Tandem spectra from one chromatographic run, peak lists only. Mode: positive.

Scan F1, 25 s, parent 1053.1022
{"Mz": [132.096, 136.060, 190.010, 351.852, 479.370, 635.890, 921.884, 922.008, 923.013, 924.005],
 "i": [11, 32, 16, 7, 6, 6, 8, 100, 28, 10]}

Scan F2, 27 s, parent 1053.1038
{"Mz": [132.100, 133.098, 136.059, 170.062, 174.993, 190.009, 922.009, 923.012, 924.008, 927.352],
 "i": [8, 4, 25, 4, 4, 4, 100, 25, 6, 4]}

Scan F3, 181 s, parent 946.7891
{"Mz": [223.135, 390.064, 556.100, 636.988, 713.069, 823.891, 827.810, 930.317, 943.992, 944.991],
 "i": [14, 14, 14, 14, 14, 14, 16, 14, 100, 24]}

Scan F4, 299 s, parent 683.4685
{"Mz": [89.059, 135.005, 151.002, 208.153, 255.116, 353.228, 354.233, 362.105, 411.057, 427.122],
 "i": [9, 11, 9, 8, 8, 100, 14, 8, 11, 8]}

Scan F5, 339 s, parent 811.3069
{"Mz": [135.000, 184.073, 247.053, 425.137, 425.199, 426.137, 527.266, 532.258, 575.004, 672.947],
 "i": [11, 24, 11, 100, 11, 22, 13, 13, 16, 11]}

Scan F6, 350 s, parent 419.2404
{"Mz": [120.093, 124.079, 156.934, 162.050, 164.124, 173.101, 230.944, 290.241, 417.226, 419.240],
 "i": [10, 10, 8, 9, 10, 9, 10, 11, 9, 100]}

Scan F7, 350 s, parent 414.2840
{"Mz": [107.047, 118.110, 119.082, 149.058, 163.111, 219.173, 267.121, 268.130, 285.134, 323.187],
 "i": [32, 12, 19, 13, 39, 72, 100, 16, 20, 36]}

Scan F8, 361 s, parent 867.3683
{"Mz": [117.062, 248.170, 437.192, 453.169, 454.171, 455.164, 458.979, 597.087, 597.441, 696.106],
 "i": [6, 6, 9, 100, 40, 14, 6, 6, 6, 6]}

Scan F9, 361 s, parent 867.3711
{"Mz": [81.084, 98.918, 145.045, 261.111, 415.215, 437.195, 438.195, 453.167, 454.171, 455.170],
 "i": [3, 3, 3, 4, 4, 6, 3, 100, 34, 15]}

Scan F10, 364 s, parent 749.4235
{"Mz": [184.075, 249.151, 283.913, 437.193, 438.199, 439.188, 454.875, 496.751, 546.231, 562.999],
 "i": [11, 12, 10, 100, 51, 10, 9, 9, 10, 10]}

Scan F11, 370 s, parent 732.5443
{"Mz": [132.103, 175.133, 184.079, 186.079, 233.180, 428.010, 437.192, 439.196, 455.914, 589.224],
 "i": [21, 24, 48, 18, 19, 17, 100, 25, 19, 17]}

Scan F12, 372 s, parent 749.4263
{"Mz": [132.984, 137.089, 196.864, 284.110, 319.289, 337.233, 358.205, 437.194, 438.199, 543.252],
 "i": [12, 13, 11, 11, 11, 27, 14, 100, 35, 11]}

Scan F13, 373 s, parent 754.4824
{"Mz": [145.028, 176.066, 184.069, 249.016, 296.109, 302.142, 341.217, 437.191, 438.196, 439.199],
 "i": [5, 5, 19, 5, 4, 4, 4, 100, 18, 7]}

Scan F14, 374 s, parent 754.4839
{"Mz": [100.951, 184.069, 233.217, 288.162, 357.135, 429.265, 437.192, 438.196, 608.713, 614.795],
 "i": [6, 21, 5, 6, 6, 6, 100, 27, 6, 6]}

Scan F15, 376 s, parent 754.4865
{"Mz": [131.082, 151.806, 155.007, 184.073, 242.188, 320.306, 340.220, 437.196, 438.198, 444.966],
 "i": [15, 11, 10, 25, 12, 12, 14, 100, 27, 13]}

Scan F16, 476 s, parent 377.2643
{"Mz": [102.871, 105.062, 128.068, 143.083, 155.044, 155.106, 182.081, 195.094, 317.151, 337.198],
 "i": [65, 74, 62, 94, 62, 61, 100, 65, 62, 76]}

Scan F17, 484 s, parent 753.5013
{"Mz": [138.052, 146.981, 184.071, 194.114, 276.120, 328.225, 388.246, 389.247, 389.302, 390.250],
 "i": [4, 4, 23, 4, 4, 5, 100, 21, 5, 7]}

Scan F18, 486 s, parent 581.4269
{"Mz": [117.086, 140.063, 209.080, 302.207, 303.208, 313.202, 413.111, 439.375, 505.338, 521.276],
 "i": [16, 13, 15, 100, 25, 25, 13, 14, 13, 13]}

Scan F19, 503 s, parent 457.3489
{"Mz": [119.082, 121.104, 125.093, 144.079, 145.083, 184.071, 261.133, 264.268, 280.699, 457.351],
 "i": [10, 10, 13, 14, 10, 9, 10, 10, 10, 100]}

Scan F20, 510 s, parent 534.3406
{"Mz": [135.118, 145.100, 170.116, 184.073, 251.056, 288.685, 422.217, 423.218, 475.311, 534.340],
 "i": [8, 7, 9, 7, 7, 9, 19, 19, 10, 100]}

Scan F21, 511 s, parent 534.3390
{"Mz": [131.082, 186.145, 222.112, 249.167, 366.158, 391.255, 422.212, 423.214, 478.269, 534.340],
 "i": [7, 8, 9, 7, 9, 7, 15, 10, 9, 100]}

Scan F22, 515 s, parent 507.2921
{"Mz": [133.062, 151.073, 153.084, 179.069, 180.068, 197.079, 239.090, 335.145, 447.265, 507.292],
 "i": [33, 68, 21, 98, 37, 87, 25, 21, 26, 100]}

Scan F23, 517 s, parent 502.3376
{"Mz": [151.073, 161.059, 179.068, 180.074, 181.082, 181.121, 197.079, 236.128, 239.087, 253.140],
 "i": [76, 23, 59, 25, 26, 32, 100, 48, 22, 20]}

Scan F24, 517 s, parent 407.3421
{"Mz": [133.084, 149.102, 184.071, 185.082, 195.119, 234.077, 264.268, 293.123, 405.323, 407.341],
 "i": [3, 2, 19, 4, 6, 2, 8, 3, 4, 100]}

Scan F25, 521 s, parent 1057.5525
{"Mz": [53.944, 227.125, 309.963, 405.722, 417.337, 421.258, 422.262, 423.271, 637.310, 711.489],
 "i": [10, 14, 11, 11, 11, 100, 18, 16, 15, 10]}

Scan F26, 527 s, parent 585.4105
{"Mz": [233.111, 234.147, 235.130, 244.134, 260.130, 261.134, 262.142, 280.154, 354.228, 421.258],
 "i": [19, 60, 34, 18, 17, 16, 62, 100, 21, 36]}

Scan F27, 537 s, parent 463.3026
{"Mz": [98.105, 152.105, 154.060, 239.049, 255.729, 333.165, 338.392, 351.176, 352.177, 463.301],
 "i": [4, 4, 4, 8, 4, 10, 4, 40, 8, 100]}

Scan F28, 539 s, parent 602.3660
{"Mz": [230.143, 246.149, 274.144, 275.150, 292.155, 293.154, 325.213, 542.344, 543.377, 602.365],
 "i": [19, 23, 38, 18, 44, 22, 22, 55, 19, 100]}

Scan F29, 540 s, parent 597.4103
{"Mz": [173.056, 201.126, 228.136, 246.148, 256.129, 274.145, 292.153, 334.164, 349.214, 366.223],
 "i": [21, 21, 17, 29, 21, 48, 100, 15, 16, 24]}

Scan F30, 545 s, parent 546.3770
{"Mz": [179.071, 225.073, 276.157, 377.192, 432.233, 434.251, 435.254, 489.319, 544.356, 546.374],
 "i": [26, 57, 28, 22, 21, 40, 24, 23, 20, 100]}

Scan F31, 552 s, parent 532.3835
{"Mz": [139.074, 149.058, 167.067, 186.083, 193.047, 195.063, 211.057, 213.074, 214.078, 269.138],
 "i": [21, 18, 24, 17, 20, 27, 61, 100, 28, 21]}

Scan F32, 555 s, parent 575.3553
{"Mz": [205.084, 223.092, 251.089, 403.211, 462.282, 463.230, 464.240, 515.331, 573.382, 575.356],
 "i": [24, 24, 67, 36, 29, 28, 27, 51, 26, 100]}

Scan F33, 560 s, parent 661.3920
{"Mz": [264.264, 277.099, 295.116, 296.118, 496.273, 600.421, 601.366, 658.425, 659.436, 661.392],
 "i": [24, 30, 24, 24, 21, 22, 41, 40, 29, 100]}

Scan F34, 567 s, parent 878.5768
{"Mz": [184.070, 415.176, 416.183, 471.235, 527.298, 528.305, 581.237, 583.360, 637.298, 694.367],
 "i": [17, 43, 21, 41, 100, 29, 54, 25, 37, 15]}

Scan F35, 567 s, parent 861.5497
{"Mz": [184.072, 415.176, 416.177, 471.237, 527.300, 528.302, 563.228, 581.242, 603.536, 637.298],
 "i": [51, 81, 24, 100, 65, 21, 21, 37, 20, 19]}

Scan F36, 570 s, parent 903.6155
{"Mz": [86.094, 184.070, 283.995, 459.319, 463.303, 463.365, 464.308, 465.315, 466.327, 903.617],
 "i": [9, 14, 7, 7, 100, 7, 25, 12, 7, 7]}

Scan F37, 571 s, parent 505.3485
{"Mz": [98.981, 108.048, 123.080, 210.180, 244.122, 263.090, 313.265, 393.220, 437.446, 505.346],
 "i": [12, 12, 12, 12, 11, 19, 12, 40, 13, 100]}

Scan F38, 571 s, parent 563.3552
{"Mz": [179.071, 184.073, 193.131, 197.078, 391.206, 451.223, 503.326, 504.364, 561.378, 563.357],
 "i": [40, 24, 18, 32, 25, 23, 25, 19, 18, 100]}

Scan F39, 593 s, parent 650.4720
{"Mz": [101.069, 201.122, 246.146, 256.133, 264.267, 274.142, 292.154, 310.166, 312.323, 352.174],
 "i": [39, 16, 34, 14, 26, 38, 100, 53, 16, 21]}

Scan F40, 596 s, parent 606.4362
{"Mz": [217.120, 235.134, 258.151, 276.159, 322.165, 336.179, 364.175, 434.291, 435.289, 606.434],
 "i": [45, 26, 45, 100, 37, 50, 50, 40, 22, 51]}

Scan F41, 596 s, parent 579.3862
{"Mz": [151.077, 181.084, 256.133, 325.302, 465.247, 467.262, 471.503, 577.368, 577.510, 579.385],
 "i": [7, 6, 7, 8, 13, 28, 7, 50, 9, 100]}

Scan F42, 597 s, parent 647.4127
{"Mz": [235.132, 263.128, 264.269, 281.135, 299.146, 475.267, 535.283, 587.390, 645.472, 647.415],
 "i": [33, 46, 18, 24, 18, 12, 26, 19, 14, 100]}

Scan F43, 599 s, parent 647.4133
{"Mz": [102.064, 235.129, 263.124, 264.268, 281.134, 587.392, 587.399, 645.464, 645.473, 647.413],
 "i": [14, 23, 21, 17, 36, 20, 11, 22, 15, 100]}

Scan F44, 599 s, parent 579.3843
{"Mz": [119.090, 166.093, 242.279, 244.137, 277.230, 465.243, 466.242, 577.368, 577.454, 579.385],
 "i": [13, 13, 14, 13, 13, 23, 12, 100, 15, 52]}

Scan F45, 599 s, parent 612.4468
{"Mz": [205.086, 207.098, 208.100, 233.077, 235.096, 261.075, 279.085, 280.089, 281.112, 297.096],
 "i": [13, 23, 13, 23, 29, 28, 100, 11, 11, 26]}

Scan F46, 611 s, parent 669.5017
{"Mz": [205.086, 220.133, 250.142, 251.089, 264.267, 269.099, 294.134, 295.136, 339.291, 396.267],
 "i": [21, 17, 28, 51, 44, 35, 100, 19, 19, 18]}

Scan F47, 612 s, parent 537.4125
{"Mz": [177.163, 197.110, 255.156, 256.169, 282.281, 299.300, 473.349, 532.483, 535.386, 537.410],
 "i": [9, 8, 35, 8, 18, 11, 9, 9, 10, 100]}

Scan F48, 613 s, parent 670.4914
{"Mz": [205.083, 223.095, 250.143, 251.090, 251.150, 269.103, 270.102, 294.132, 456.297, 498.342],
 "i": [42, 22, 49, 86, 24, 67, 24, 100, 33, 21]}

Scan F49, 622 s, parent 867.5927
{"Mz": [101.068, 146.982, 344.183, 372.183, 390.189, 446.254, 447.261, 464.268, 506.267, 791.579],
 "i": [35, 24, 31, 52, 100, 57, 25, 30, 40, 29]}

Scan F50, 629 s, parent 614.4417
{"Mz": [109.063, 118.082, 181.047, 199.057, 239.089, 390.197, 446.244, 502.315, 503.320, 614.439],
 "i": [6, 8, 12, 6, 13, 6, 5, 17, 13, 100]}

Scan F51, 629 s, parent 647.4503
{"Mz": [264.265, 313.274, 405.183, 423.200, 519.368, 520.377, 535.325, 536.325, 645.472, 647.449],
 "i": [10, 8, 10, 11, 7, 9, 36, 7, 6, 100]}

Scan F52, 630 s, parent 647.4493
{"Mz": [191.174, 254.073, 264.269, 282.279, 335.213, 405.190, 423.204, 535.326, 536.329, 647.449],
 "i": [3, 4, 3, 3, 3, 3, 4, 25, 7, 100]}

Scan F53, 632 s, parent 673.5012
{"Mz": [253.063, 334.186, 335.220, 341.295, 391.243, 614.436, 670.434, 671.439, 671.487, 673.502],
 "i": [15, 18, 33, 18, 15, 36, 19, 15, 15, 100]}

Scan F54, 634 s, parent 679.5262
{"Mz": [279.133, 307.202, 391.261, 392.270, 409.269, 465.335, 521.395, 522.394, 595.461, 679.533],
 "i": [21, 19, 100, 29, 18, 41, 52, 18, 30, 28]}

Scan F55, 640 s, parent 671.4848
{"Mz": [87.039, 119.082, 167.791, 183.075, 283.257, 299.310, 333.203, 389.228, 563.472, 671.486],
 "i": [8, 8, 9, 9, 13, 8, 22, 8, 8, 100]}

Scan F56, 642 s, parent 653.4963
{"Mz": [118.082, 184.075, 267.084, 293.220, 340.293, 499.240, 629.951, 632.498, 651.456, 653.497],
 "i": [9, 11, 26, 10, 13, 9, 9, 10, 10, 100]}

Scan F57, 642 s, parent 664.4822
{"Mz": [264.270, 293.208, 367.246, 436.271, 440.229, 552.360, 553.354, 661.463, 662.475, 664.476],
 "i": [26, 48, 44, 23, 38, 38, 42, 50, 45, 100]}

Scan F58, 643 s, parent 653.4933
{"Mz": [108.089, 221.097, 227.120, 255.088, 262.246, 267.082, 283.275, 339.287, 504.960, 653.489],
 "i": [10, 11, 11, 10, 10, 22, 10, 11, 9, 100]}

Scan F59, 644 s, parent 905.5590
{"Mz": [377.186, 406.192, 424.217, 617.514, 734.418, 738.554, 780.546, 902.595, 903.595, 905.561],
 "i": [14, 15, 18, 11, 12, 12, 14, 70, 57, 100]}

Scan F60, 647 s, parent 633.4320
{"Mz": [264.270, 269.138, 277.204, 294.220, 351.256, 409.180, 461.299, 521.307, 523.310, 633.433],
 "i": [18, 12, 11, 9, 13, 10, 15, 30, 12, 100]}

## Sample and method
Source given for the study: Homo sapiens
Acquired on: maXis
Preparation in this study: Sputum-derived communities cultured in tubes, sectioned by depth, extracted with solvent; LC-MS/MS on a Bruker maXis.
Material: sputum culture section
Treatment: untreated
Title: 3D WinCF Tubes
Keywords: cystic fibrosis
